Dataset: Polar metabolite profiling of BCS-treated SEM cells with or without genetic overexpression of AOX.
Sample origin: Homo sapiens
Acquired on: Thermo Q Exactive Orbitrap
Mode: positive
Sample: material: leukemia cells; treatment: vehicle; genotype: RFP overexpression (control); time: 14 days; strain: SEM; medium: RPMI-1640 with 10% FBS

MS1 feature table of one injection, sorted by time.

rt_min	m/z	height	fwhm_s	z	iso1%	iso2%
3.45	147.076	1.0e5	18	-	-	-
3.45	907.885	9.3e4	22	-	-	-
3.45	327.046	7.4e4	16	-	-	-
3.45	663.020	4.4e4	15	-	-	-
3.47	137.071	1.1e5	21	-	-	-
3.47	438.376	6.4e4	100	-	-	-
3.47	175.090	5.6e4	85	-	-	-
3.47	285.205	4.9e4	33	-	-	-
3.47	202.143	4.5e4	9	-	-	-
3.50	896.842	1.1e5	19	-	-	-
3.50	329.096	9.8e4	18	-	-	-
3.50	194.084	8.3e4	65	-	-	-
3.50	383.215	7.5e4	91	-	-	-
3.50	272.060	7.0e4	10	-	-	-
3.50	125.107	6.7e4	25	-	-	-
3.50	255.097	6.3e4	12	-	-	-
3.50	85.028	5.9e4	12	-	-	-
3.52	523.954	2.5e5	24	1	24	-
3.52	136.061	2.3e5	21	-	-	-
3.52	347.143	1.8e5	15	-	-	-
3.52	97.652	1.2e5	12	-	-	-
3.52	613.991	1.2e5	24	-	-	-
3.52	290.268	9.2e4	88	-	-	-
3.52	422.975	9.1e4	32	-	-	-
3.52	271.044	7.2e4	24	-	-	-
3.52	311.185	5.4e4	57	-	-	-
3.52	365.205	5.1e4	50	-	-	-
3.52	84.044	4.9e4	30	-	-	-
3.52	533.017	4.9e4	19	-	-	-
3.52	71.085	4.4e4	38	-	-	-
3.52	73.028	3.5e4	12	-	-	-
3.55	905.888	2.5e5	27	1	36	-
3.55	290.086	2.0e5	15	-	-	-
3.55	243.054	1.7e5	43	-	-	-
3.55	393.063	1.0e5	15	-	-	-
3.55	270.102	8.2e4	76	-	-	-
3.55	169.060	7.6e4	12	-	-	-
3.55	502.242	7.3e4	88	-	-	-
3.55	134.081	7.0e4	9	-	-	-
3.55	203.062	6.7e4	98	-	-	-
3.55	87.044	6.4e4	35	-	-	-
3.55	434.332	6.1e4	169	-	-	-
3.55	186.076	6.0e4	50	-	-	-
3.55	304.247	5.4e4	15	-	-	-
3.55	204.123	5.3e4	50	-	-	-
3.55	87.104	5.2e4	24	-	-	-
3.55	180.101	4.9e4	12	-	-	-
3.55	279.058	3.6e4	10	-	-	-
3.57	315.087	1.2e5	15	-	-	-
3.57	201.087	1.1e5	19	-	-	-
3.57	529.014	1.1e5	9	-	-	-
3.57	139.988	8.0e4	34	-	-	-
3.57	116.070	7.9e4	89	-	-	-
3.57	157.072	7.5e4	12	-	-	-
3.57	276.195	7.1e4	78	-	-	-
3.57	403.303	6.9e4	173	-	-	-
3.57	137.096	6.4e4	79	-	-	-
3.57	97.101	6.3e4	13	-	-	-
3.57	272.137	6.2e4	69	-	-	-
3.57	531.407	6.1e4	82	-	-	-
3.57	442.910	5.9e4	59	-	-	-
3.57	187.107	5.7e4	15	-	-	-
3.57	549.952	5.6e4	13	-	-	-
3.57	214.071	5.3e4	22	-	-	-
3.57	277.200	4.3e4	67	-	-	-
3.57	186.089	3.6e4	10	-	-	-
3.59	230.138	6.9e4	60	-	-	-
3.59	126.091	5.4e4	24	-	-	-
3.59	294.205	5.2e4	44	-	-	-
3.59	326.252	4.7e4	25	-	-	-
3.59	506.254	4.4e4	38	-	-	-
3.59	244.154	3.8e4	13	-	-	-
3.62	721.501	1.0e5	44	1	66	-
3.62	126.055	7.0e4	30	-	-	-
3.62	190.143	6.8e4	18	-	-	-
3.62	255.074	6.6e4	37	-	-	-
3.62	123.116	5.1e4	24	-	-	-
3.62	123.091	5.1e4	18	-	-	-
3.62	230.247	4.8e4	47	-	-	-
3.62	194.997	4.8e4	16	-	-	-
3.62	207.123	4.7e4	10	-	-	-
3.64	171.084	3.1e5	13	-	-	-
3.64	381.019	2.9e5	21	1	18	-
3.64	134.060	9.2e4	13	-	-	-
3.64	447.940	6.4e4	12	-	-	-
3.64	450.965	6.3e4	25	-	-	-
3.64	252.997	6.3e4	116	-	-	-
3.64	151.111	5.3e4	76	-	-	-
3.64	344.226	5.1e4	112	-	-	-
3.64	538.163	4.7e4	26	-	-	-
3.67	846.895	5.8e5	18	1	35	30
3.67	152.070	4.2e5	13	1	14	-
3.67	127.086	3.4e5	23	-	-	-
3.67	302.049	1.1e5	16	-	-	-
3.67	359.107	1.1e5	18	-	-	-
3.67	207.017	7.9e4	94	-	-	-
3.67	354.335	7.0e4	94	-	-	-
3.67	174.204	6.9e4	84	-	-	-
3.67	145.072	5.7e4	12	-	-	-
3.67	235.153	5.6e4	6	-	-	-
